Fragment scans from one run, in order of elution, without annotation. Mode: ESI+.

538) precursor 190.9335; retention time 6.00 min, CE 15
107.0485 919
107.9595 533
109.9677 519
135.0448 999
135.1175 380

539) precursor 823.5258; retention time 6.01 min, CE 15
110.0758 572
136.0785 729
159.0971 940
573.7796 768
703.0101 576
728.3548 799
773.3723 564
797.1426 823
813.7141 835
818.3859 999

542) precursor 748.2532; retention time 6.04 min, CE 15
62.9983 609
129.1035 574
667.0110 999
691.2469 567
717.2191 758
723.3610 942
725.2382 687
726.9584 858
743.9210 553
746.2412 716

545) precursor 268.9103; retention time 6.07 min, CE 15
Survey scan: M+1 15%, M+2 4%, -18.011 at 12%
72.0442 500
88.0224 726
112.9667 427
140.8673 392
157.8891 714
158.1413 375
172.8656 498
192.9089 731
194.8686 392
198.1038 999

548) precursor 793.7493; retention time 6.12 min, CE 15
110.0726 387
786.3053 517
789.6486 520
790.0599 541
790.2062 486
791.9600 639
792.0769 660
792.1848 839
792.1990 455
793.7591 999

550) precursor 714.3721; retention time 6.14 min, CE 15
219.0373 375
369.7313 333
405.8725 338
479.2578 324
643.9843 407
669.4849 999
678.8707 416
690.2203 356
693.8850 398
711.8568 472

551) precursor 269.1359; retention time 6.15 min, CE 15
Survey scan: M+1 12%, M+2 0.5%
91.0549 243
128.0626 307
133.0085 346
139.9221 537
149.9055 500
151.9132 256
212.8729 282
217.9102 589
229.8881 384
269.1375 999

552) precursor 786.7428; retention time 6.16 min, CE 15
60.0810 54
125.0034 108
162.0666 43
184.0726 999
184.1666 45
293.9898 43
494.2959 60
693.6880 92
697.2977 44
776.0167 56

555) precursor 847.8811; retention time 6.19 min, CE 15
84.0816 639
86.0976 806
110.0716 999
120.0808 865
136.0779 832
802.3345 702
805.9474 579
838.0217 483
841.8333 562
844.7963 666

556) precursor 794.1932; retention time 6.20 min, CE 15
84.0805 559
666.6774 592
694.5468 887
700.0571 959
703.6732 579
734.1915 651
746.1398 786
779.0842 618
792.1705 999
794.1876 999

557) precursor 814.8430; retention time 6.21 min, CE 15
84.0813 647
86.0972 799
110.0715 658
129.1024 611
136.0762 881
640.9747 586
734.1239 670
762.5276 639
801.0646 724
812.5793 999

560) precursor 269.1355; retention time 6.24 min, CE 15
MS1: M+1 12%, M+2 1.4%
52.0097 264
72.9337 239
78.0589 268
94.1245 756
96.0345 999
101.8513 358
110.8485 315
110.9325 247
115.8724 311
269.1364 570

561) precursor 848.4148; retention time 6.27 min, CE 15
110.0715 866
120.0815 922
129.1029 925
136.0761 999
809.3305 633
819.4056 434
829.2148 506
833.6176 432
834.9755 691
841.4976 575

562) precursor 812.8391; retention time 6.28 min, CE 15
84.0823 685
110.0714 999
120.0811 907
129.1037 650
136.0757 857
184.0737 811
720.2009 510
775.2953 554
802.3934 596
810.3256 554

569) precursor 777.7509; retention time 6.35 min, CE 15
68.0894 544
110.0733 198
120.0830 267
136.0787 194
184.0724 999
375.3826 185
597.4821 267
640.9395 275
684.3359 239
750.4435 216

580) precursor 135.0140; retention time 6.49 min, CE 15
79.7987 999
96.9642 56
109.0090 90

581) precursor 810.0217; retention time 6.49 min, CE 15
86.0973 112
120.0822 43
125.0006 49
138.1595 137
184.0737 999
185.0772 59
625.5188 49
727.3705 41
750.5120 43
772.2854 60

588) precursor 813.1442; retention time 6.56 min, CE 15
86.0966 90
184.0739 999
185.0800 118
259.8239 52
324.1750 52
429.2727 141
680.6704 57
780.4216 62
793.7483 62
802.1848 62

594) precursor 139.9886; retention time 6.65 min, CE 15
98.9615 999
115.0554 369
127.0503 351

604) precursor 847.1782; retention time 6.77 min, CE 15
120.0792 921
570.7574 999
588.7893 642
673.5095 820
691.1066 833
696.4802 844
724.8191 868
788.4032 714
835.0123 880
839.0414 701

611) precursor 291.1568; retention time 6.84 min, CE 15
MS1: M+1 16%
116.8724 249
119.9186 275
120.9740 277
141.0410 401
171.9246 277
176.1377 820
176.8176 250
193.1066 268
226.8846 268
291.1555 999

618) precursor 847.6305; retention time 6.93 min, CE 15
189.1965 620
352.9441 804
566.5487 999
625.6591 586
655.2669 517
667.3321 723
669.6558 861
747.6974 505
773.6843 551
823.4455 528

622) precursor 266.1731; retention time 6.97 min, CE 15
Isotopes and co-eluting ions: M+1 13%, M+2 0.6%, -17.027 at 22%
51.9324 209
79.0536 170
90.9466 165
109.0045 170
121.1013 121
131.0831 182
152.0596 149
156.8901 999
157.8866 248
185.0761 176

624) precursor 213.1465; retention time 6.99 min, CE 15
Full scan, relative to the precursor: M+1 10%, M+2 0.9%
74.9385 311
84.9784 302
89.0412 670
103.9555 273
133.9226 342
141.0685 999
143.0618 289
152.0332 250
159.1164 526
168.9236 250

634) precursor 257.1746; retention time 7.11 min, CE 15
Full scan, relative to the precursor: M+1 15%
67.0561 516
95.0882 483
97.0989 419
141.8603 999
150.0149 758
157.8891 419
216.8917 580
218.0227 660
221.9447 516
241.1079 951

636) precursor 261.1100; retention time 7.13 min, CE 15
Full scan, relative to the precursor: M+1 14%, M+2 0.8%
106.0628 753
131.0753 622
133.9129 376
139.0678 434
151.9229 999
170.9308 376
172.1112 478
175.9799 391
188.1106 579
202.9104 550

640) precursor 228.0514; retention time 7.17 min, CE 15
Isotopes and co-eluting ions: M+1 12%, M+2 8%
72.0457 523
88.0232 999
104.0185 840
135.0780 634
162.1015 539
167.0732 444
177.0224 365
178.0698 904
191.0376 347
224.0392 317

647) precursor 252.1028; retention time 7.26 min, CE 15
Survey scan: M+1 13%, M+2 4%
122.9749 558
123.0141 999
133.8771 970
139.9606 999
150.9029 735
151.9027 675
157.1065 558
192.1389 818
229.0161 588
250.0663 617

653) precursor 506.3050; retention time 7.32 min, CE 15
321.2089 22
366.8034 17
374.6920 22
403.3176 18
404.7565 18
411.2260 18
437.2312 19
444.2170 21
471.7108 18
506.3047 999

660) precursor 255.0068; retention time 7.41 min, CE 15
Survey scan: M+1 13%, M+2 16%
57.9356 823
74.9392 470
123.0159 646
144.0386 920
155.0499 901
167.8691 999
168.9965 607
173.1043 548
175.1145 666
209.8240 490

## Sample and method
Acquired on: Waters SYNAPT G2-S
